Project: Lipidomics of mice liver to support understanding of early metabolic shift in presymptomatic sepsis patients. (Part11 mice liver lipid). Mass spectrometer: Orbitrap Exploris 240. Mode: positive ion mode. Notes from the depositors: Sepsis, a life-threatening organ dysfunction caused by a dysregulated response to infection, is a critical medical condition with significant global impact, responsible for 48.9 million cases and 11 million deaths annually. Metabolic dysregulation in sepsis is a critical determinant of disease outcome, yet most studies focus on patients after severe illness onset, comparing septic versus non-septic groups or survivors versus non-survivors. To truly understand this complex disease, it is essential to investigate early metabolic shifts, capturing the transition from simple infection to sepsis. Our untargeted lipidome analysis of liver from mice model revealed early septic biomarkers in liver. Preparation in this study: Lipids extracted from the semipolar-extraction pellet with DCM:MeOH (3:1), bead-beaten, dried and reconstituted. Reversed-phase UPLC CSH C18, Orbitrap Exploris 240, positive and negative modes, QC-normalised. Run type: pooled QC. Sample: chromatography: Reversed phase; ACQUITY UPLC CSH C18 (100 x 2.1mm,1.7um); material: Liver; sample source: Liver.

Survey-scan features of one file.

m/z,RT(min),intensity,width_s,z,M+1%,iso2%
783.111,5.98,2.3e5,5,1,80,61
818.241,5.98,1.8e5,5,-,-,-
848.513,5.99,4.2e5,8,-,-,-
802.515,6.01,4.9e5,3,1,67,-
401.757,6.01,1.8e5,5,-,-,-
849.515,6.02,3.2e5,7,-,-,-
880.583,6.02,2.7e5,9,1,58,-
371.240,6.03,5.1e5,15,-,-,-
274.274,6.03,2.3e5,77,-,-,-
228.105,6.03,2.0e5,76,-,-,-
1040.675,6.04,2.3e5,4,-,-,-
920.520,6.04,2.3e5,5,-,-,-
748.310,6.05,3.1e5,6,-,-,-
990.525,6.05,2.4e5,5,-,-,-
892.536,6.05,2.4e5,7,-,-,-
832.488,6.05,2.1e5,6,-,-,-
732.242,6.05,1.8e5,5,-,-,-
810.502,6.07,8.8e5,7,1,49,-
886.511,6.07,2.6e5,4,-,-,-
902.574,6.07,2.3e5,6,-,-,-
864.624,6.07,2.1e5,4,-,-,-
844.526,6.08,1.5e6,5,1,51,23
702.214,6.08,1.5e6,6,1,64,47
778.535,6.08,6.9e5,11,-,-,-
687.184,6.08,5.8e5,5,-,-,-
819.573,6.08,5.3e5,13,-,-,-
896.539,6.08,3.9e5,6,-,-,-
422.762,6.08,3.1e5,7,-,-,-
818.511,6.08,3.0e5,5,-,-,-
748.559,6.08,3.0e5,4,-,-,-
913.527,6.08,2.5e5,5,-,-,-
238.099,6.08,1.8e5,78,-,-,-
802.536,6.09,1.1e6,5,1,44,-
686.186,6.09,7.9e5,5,-,-,-
705.212,6.09,6.1e5,3,-,-,-
595.137,6.09,5.7e5,5,1,35,49
890.522,6.09,5.6e5,9,-,-,-
723.142,6.09,4.0e5,4,-,-,-
730.244,6.09,3.4e5,5,-,-,-
794.572,6.09,3.1e5,6,-,-,-
685.186,6.10,7.9e5,6,-,-,-
746.512,6.10,4.3e5,7,-,-,-
962.530,6.10,3.0e5,6,-,-,-
715.574,6.10,2.8e5,5,-,-,-
866.266,6.12,5.2e5,7,-,-,-
570.458,6.12,2.7e5,9,-,-,-
818.568,6.13,9.9e5,7,-,-,-
299.062,6.13,7.7e5,7,-,-,-
784.578,6.13,5.6e5,6,-,-,-
203.086,6.14,1.5e6,7,-,-,-
877.262,6.14,1.1e6,7,-,-,-
851.337,6.14,9.1e5,6,-,-,-
355.070,6.14,8.8e5,7,-,-,-
359.028,6.14,5.6e5,7,-,-,-
227.449,6.14,3.8e5,9,-,-,-
575.503,6.14,3.4e5,5,-,-,-
212.560,6.14,2.5e5,6,-,-,-
815.213,6.15,1.8e6,7,-,-,-
816.214,6.15,1.8e6,5,1,74,51
851.144,6.15,1.4e6,7,1,77,-
851.359,6.15,1.3e6,7,-,-,-
851.166,6.15,1.2e6,6,-,-,-
864.266,6.15,9.4e5,7,-,-,-
857.202,6.15,8.3e5,4,-,-,-
865.268,6.15,8.3e5,5,-,-,-
285.009,6.15,5.7e5,4,-,-,-
212.565,6.15,4.1e5,7,-,-,-
760.489,6.15,4.1e5,6,-,-,-
212.816,6.15,3.2e5,6,-,-,-
810.592,6.16,8.2e5,6,-,-,-
389.397,6.16,4.3e5,17,-,-,-
891.277,6.17,9.6e5,9,-,-,-
719.570,6.17,8.8e5,6,1,50,-
762.507,6.17,6.4e5,6,1,49,-
858.247,6.17,5.6e5,6,-,-,-
268.978,6.17,4.4e5,7,-,-,-
225.043,6.17,3.6e5,5,-,-,-
747.516,6.17,3.3e5,8,-,-,-
738.543,6.17,3.2e5,7,-,-,-
213.065,6.17,2.5e5,5,-,-,-
777.234,6.19,5.3e5,3,-,-,-
526.431,6.19,2.3e5,19,-,-,-
242.121,6.19,2.0e5,25,-,-,-
812.557,6.20,1.3e6,13,1,63,-
811.596,6.21,2.5e5,3,-,-,-
874.527,6.21,2.4e5,8,-,-,-
564.251,6.23,2.5e5,4,-,-,-
558.421,6.23,1.8e5,10,-,-,-
582.473,6.25,6.1e5,7,1,51,-
654.247,6.25,2.2e5,4,-,-,-
751.583,6.26,3.2e5,5,-,-,-
519.139,6.26,2.8e5,7,-,-,-
704.517,6.26,1.7e5,4,-,-,-
878.619,6.27,7.3e5,5,1,39,-
794.584,6.27,2.6e5,8,-,-,-
595.137,6.28,1.5e6,7,1,62,45
810.530,6.28,7.0e5,7,1,56,-
716.229,6.28,1.8e5,3,-,-,-
723.143,6.29,1.8e6,7,1,54,49
687.186,6.29,9.9e5,7,1,42,-
707.169,6.29,6.6e5,7,1,60,44
900.602,6.29,2.5e5,5,-,-,-
767.567,6.29,2.3e5,9,-,-,-
512.415,6.29,2.3e5,18,-,-,-
563.074,6.29,2.1e5,5,-,-,-
762.820,6.29,1.9e5,9,-,-,-
685.187,6.30,1.8e6,6,-,-,-
744.261,6.30,1.4e6,7,1,67,50
778.537,6.30,4.2e5,8,1,49,-
828.538,6.30,3.7e5,5,-,-,-
745.712,6.30,3.4e5,7,-,-,-
758.278,6.30,2.4e5,6,-,-,-
836.556,6.32,1.4e6,7,1,58,-
686.188,6.32,1.3e6,7,-,-,-
872.539,6.32,6.4e5,6,1,65,-
728.231,6.32,2.3e5,5,-,-,-
851.544,6.32,2.3e5,7,-,-,-
784.625,6.32,2.0e5,5,-,-,-
890.576,6.32,1.9e5,5,-,-,-
475.741,6.32,1.8e5,7,-,-,-
579.105,6.32,1.8e5,5,-,-,-
820.525,6.33,1.6e6,5,1,58,23
866.523,6.33,8.9e5,7,1,54,22
837.198,6.33,8.2e5,6,1,79,40
966.528,6.33,4.8e5,4,1,37,-
938.531,6.33,4.3e5,6,1,56,45
934.511,6.33,3.9e5,7,-,-,-
852.530,6.33,3.9e5,6,1,52,-
681.473,6.33,3.4e5,5,-,-,-
913.198,6.33,3.2e5,6,1,79,-
889.525,6.33,2.9e5,5,-,-,-
801.544,6.33,2.4e5,7,-,-,-
805.052,6.33,2.4e5,7,-,-,-
864.509,6.33,2.2e5,7,-,-,-
902.518,6.33,2.1e5,7,-,-,-
996.479,6.33,2.0e5,7,-,-,-
514.395,6.33,1.8e5,10,-,-,-
836.200,6.34,9.4e5,7,-,-,-
726.529,6.34,9.3e5,6,1,57,26
912.197,6.34,3.0e5,9,-,-,-
898.530,6.34,2.9e5,5,-,-,-
856.491,6.34,2.6e5,7,-,-,-
1002.499,6.34,2.1e5,4,-,-,-
864.231,6.35,4.3e5,6,1,85,63
410.762,6.35,3.6e5,3,-,-,-
840.624,6.35,3.0e5,5,-,-,-
811.605,6.35,2.4e5,3,-,-,-
862.509,6.35,2.0e5,7,1,81,-
845.552,6.37,4.2e5,7,1,67,-
714.507,6.38,1.1e6,7,1,44,15
856.584,6.38,4.8e5,12,1,62,-
1024.677,6.41,3.0e5,7,1,51,17
450.431,6.42,3.9e5,6,1,28,-
626.216,6.45,1.7e6,10,1,62,42
760.199,6.46,2.3e5,5,1,72,52
654.247,6.46,2.3e5,8,1,67,47
892.261,6.48,2.0e5,7,1,74,56
629.215,6.49,3.1e5,8,-,-,-
802.471,6.49,2.2e5,5,-,-,-
786.503,6.50,9.2e5,8,1,57,-
762.726,6.50,2.5e5,3,-,-,-
777.331,6.50,2.0e5,4,-,-,-
1030.431,6.51,1.9e5,3,-,-,-
758.276,6.52,1.0e6,7,1,72,65
687.185,6.53,7.7e5,8,-,-,-
563.075,6.53,5.1e5,6,-,-,-
900.542,6.53,3.9e5,6,-,-,-
808.486,6.53,2.5e5,6,-,-,-
716.229,6.54,5.9e5,6,1,69,58
652.146,6.54,3.0e5,6,-,-,-
777.577,6.54,2.0e5,7,-,-,-
774.254,6.54,1.8e5,5,-,-,-
685.187,6.55,1.6e6,6,-,-,-
968.531,6.55,1.8e5,3,-,-,-
686.187,6.57,1.2e6,7,-,-,-
728.229,6.57,9.3e5,5,1,60,-
854.545,6.57,5.7e5,3,-,-,-
651.145,6.57,4.3e5,6,-,-,-
688.185,6.57,4.3e5,7,1,50,-
564.074,6.57,3.2e5,5,-,-,-
653.145,6.57,3.0e5,7,-,-,-
871.569,6.57,3.0e5,10,1,62,-
580.106,6.57,2.9e5,5,-,-,-
528.410,6.57,2.3e5,6,-,-,-
484.384,6.57,2.1e5,25,-,-,-
972.551,6.57,2.0e5,3,-,-,-
814.537,6.58,6.1e5,3,1,52,-
579.105,6.58,4.2e5,7,-,-,-
776.521,6.59,1.6e6,5,1,52,-
282.905,6.59,3.7e5,20,-,-,-
750.563,6.59,3.2e5,8,-,-,-
304.300,6.59,2.2e5,8,-,-,-
204.150,6.59,2.1e5,6,-,-,-
784.511,6.59,2.1e5,4,-,-,-
570.547,6.60,1.9e6,5,1,34,12
742.564,6.60,1.4e6,6,1,39,-
722.511,6.60,7.6e5,5,1,30,-
371.241,6.60,5.9e5,10,-,-,-
718.581,6.60,5.6e5,4,-,-,-
427.772,6.60,5.1e5,5,2,77,-
